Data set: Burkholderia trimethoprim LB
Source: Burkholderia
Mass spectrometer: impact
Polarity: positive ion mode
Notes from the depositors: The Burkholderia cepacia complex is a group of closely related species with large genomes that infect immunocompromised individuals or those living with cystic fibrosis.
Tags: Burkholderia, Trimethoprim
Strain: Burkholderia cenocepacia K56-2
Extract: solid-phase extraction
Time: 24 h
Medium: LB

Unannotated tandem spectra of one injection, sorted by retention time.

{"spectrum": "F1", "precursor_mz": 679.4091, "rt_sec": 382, "mz": [70.0651,213.1238,214.1269,679.4081], "intensity": [6,100,12,6]}

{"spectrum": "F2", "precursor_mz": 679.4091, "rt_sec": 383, "mz": [70.0652,213.1239,214.1271,679.4086], "intensity": [6,100,11,5]}

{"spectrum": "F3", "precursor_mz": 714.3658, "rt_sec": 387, "mz": [70.0649,147.0769,227.1045,229.1553,244.1301,245.1320,712.4192,714.3660], "intensity": [10,16,5,5,100,12,5,29]}

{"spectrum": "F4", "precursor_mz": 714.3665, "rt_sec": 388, "mz": [70.0650,86.0967,147.0769,183.1505,211.1447,227.1036,229.1542,244.1298,245.1315,337.2238,712.4197,714.3674], "intensity": [13,4,15,6,5,7,8,100,14,4,6,26]}

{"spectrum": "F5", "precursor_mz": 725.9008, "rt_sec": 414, "mz": [70.0652,86.0972,116.0708,169.1330,197.1285,213.1231,229.1557,230.1148,245.1143,246.1175,296.1987,342.1810,355.1633,395.2652,455.2685,525.3057,583.3221,624.3741,625.3775,723.3804,723.8889,724.3693,725.9030], "intensity": [17,9,4,4,5,5,11,9,100,13,7,5,7,5,6,5,10,28,11,6,5,6,28]}

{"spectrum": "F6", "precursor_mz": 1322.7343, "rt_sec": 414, "mz": [397.2460,398.2476,455.2686,468.3190,496.3149,497.3173,583.3251,584.3291,593.3675,827.4319,828.4346,829.4354,926.5023,950.5701,951.5767,1078.6317,1079.6337,1322.7385], "intensity": [6,2,3,2,14,4,7,2,2,30,14,3,2,2,1,6,3,100]}

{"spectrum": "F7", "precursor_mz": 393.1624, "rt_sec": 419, "mz": [70.0651,110.0718,116.0718,120.0815,229.1546,266.1188,269.0580,275.1228,278.1859,393.1632], "intensity": [18,16,9,10,8,10,7,10,6,100]}

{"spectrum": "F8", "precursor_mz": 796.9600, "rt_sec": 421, "mz": [70.0653,72.0816,120.0808,195.1132,211.1451,215.1381,229.1543,244.1287,245.1275,261.1228,342.1822,350.1716,360.1936,447.2255,448.2286,546.2927,794.4279,796.9620], "intensity": [7,5,5,4,6,5,8,6,8,5,5,13,14,100,26,5,9,33]}

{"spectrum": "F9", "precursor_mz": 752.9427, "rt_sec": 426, "mz": [70.0651,215.1395,229.1545,263.1396,264.1434,326.2083,360.1925,361.1959,751.4390,752.9418], "intensity": [6,6,4,24,4,9,100,21,4,16]}

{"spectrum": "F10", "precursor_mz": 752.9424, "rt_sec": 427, "mz": [263.1395,360.1923,361.1955,459.2621,752.9429], "intensity": [25,100,21,4,16]}

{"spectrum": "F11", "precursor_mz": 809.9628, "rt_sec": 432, "mz": [263.1399,360.1925,361.1958,459.2625,809.9648], "intensity": [19,100,20,4,18]}

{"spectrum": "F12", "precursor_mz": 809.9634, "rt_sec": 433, "mz": [263.1395,360.1924,361.1959,809.9650], "intensity": [19,100,21,16]}

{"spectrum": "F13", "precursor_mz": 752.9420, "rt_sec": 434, "mz": [263.1396,360.1925,361.1956,459.2609,752.9433], "intensity": [24,100,22,5,14]}

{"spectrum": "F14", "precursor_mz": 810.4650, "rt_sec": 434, "mz": [263.1394,360.1925,361.1958,810.4658], "intensity": [18,100,21,14]}

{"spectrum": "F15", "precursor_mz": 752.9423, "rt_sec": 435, "mz": [70.0650,263.1396,360.1925,361.1955,459.2608,752.9436], "intensity": [4,23,100,23,5,16]}

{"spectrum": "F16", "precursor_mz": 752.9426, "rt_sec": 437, "mz": [70.0651,263.1396,360.1927,361.1956,459.2612,752.9443], "intensity": [4,23,100,23,5,16]}

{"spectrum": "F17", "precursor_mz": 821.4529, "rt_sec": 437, "mz": [70.0653,183.1139,183.1499,185.0931,200.1395,228.1353,229.1540,244.1301,263.1406,264.1410,308.1991,337.2251,360.1931,361.1972,365.2195,429.2146,457.2095,577.3007,707.3940,707.8935,708.3925,793.4254,794.4263,810.4625,821.4510], "intensity": [5,3,3,3,16,6,4,6,14,3,3,8,57,11,7,6,8,4,19,14,7,9,5,3,100]}

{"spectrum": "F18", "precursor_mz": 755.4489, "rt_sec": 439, "mz": [263.1396,360.1928,361.1957,459.2614,752.9448,753.4460,753.9477], "intensity": [23,100,24,5,13,12,8]}

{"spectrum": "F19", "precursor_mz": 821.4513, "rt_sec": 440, "mz": [70.0652,183.1495,185.0923,200.1397,211.1432,228.1350,229.1541,244.1301,252.1358,263.1393,264.1395,327.1659,337.2256,360.1931,361.1953,365.2183,382.1752,429.2130,457.2100,458.2139,577.2983,707.3931,707.8951,708.3949,793.4258,794.4260,818.4977,818.9989], "intensity": [9,7,7,31,5,12,6,8,4,22,5,5,18,100,22,20,5,14,25,5,11,29,23,16,24,9,7,7]}

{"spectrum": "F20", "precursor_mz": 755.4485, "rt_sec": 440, "mz": [263.1396,264.1429,360.1927,361.1956,459.2609,752.9445,753.4457,753.9472], "intensity": [23,4,100,25,5,13,12,8]}

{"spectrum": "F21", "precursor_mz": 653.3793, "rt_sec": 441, "mz": [70.0652,101.0713,147.0769,169.1341,197.1294,229.1558,230.1134,244.1299,245.1327,263.1402,264.1422,296.1975,309.1824,360.1925,361.1968,377.7299,453.2481,566.3323,567.3337,602.3390,602.8402,647.0392,647.3731,647.7086,651.3731,653.3774], "intensity": [25,5,9,8,12,6,5,100,19,36,6,7,13,58,12,6,7,11,4,10,5,8,12,5,8,25]}

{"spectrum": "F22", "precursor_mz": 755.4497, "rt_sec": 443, "mz": [263.1395,360.1926,361.1957,459.2611,752.9440,753.4457,753.9475], "intensity": [23,100,24,5,12,12,8]}

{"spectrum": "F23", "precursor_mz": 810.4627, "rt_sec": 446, "mz": [263.1396,360.1926,361.1960,810.4634], "intensity": [22,100,22,15]}

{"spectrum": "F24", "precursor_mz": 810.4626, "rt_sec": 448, "mz": [263.1395,360.1925,361.1958,810.4625], "intensity": [21,100,22,17]}

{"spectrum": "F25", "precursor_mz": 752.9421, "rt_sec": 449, "mz": [70.0650,263.1396,360.1926,361.1956,459.2612,752.9442], "intensity": [4,23,100,23,5,13]}

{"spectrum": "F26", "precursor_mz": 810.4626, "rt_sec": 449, "mz": [263.1396,360.1929,361.1959,810.4628], "intensity": [20,100,23,18]}

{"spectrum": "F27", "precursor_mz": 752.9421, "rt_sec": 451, "mz": [263.1396,360.1925,361.1955,459.2612,752.9438], "intensity": [24,100,22,5,13]}

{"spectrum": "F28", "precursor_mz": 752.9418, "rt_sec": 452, "mz": [70.0651,263.1395,360.1923,361.1954,459.2605,752.9433], "intensity": [4,23,100,22,5,12]}

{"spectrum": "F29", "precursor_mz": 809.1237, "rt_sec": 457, "mz": [70.0652,101.0716,169.1345,197.1297,229.1548,230.1142,245.1139,246.1170,263.1398,296.1969,342.1826,355.1620,360.1925,361.1966,453.2487,455.2657,566.3303,583.3272,799.4709,799.9697,809.1238], "intensity": [15,6,5,7,5,9,100,10,14,7,8,4,71,15,5,7,10,11,4,6,72]}

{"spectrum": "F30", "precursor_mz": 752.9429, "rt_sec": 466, "mz": [70.0650,263.1397,264.1425,360.1926,361.1956,752.9445], "intensity": [7,30,4,100,20,16]}
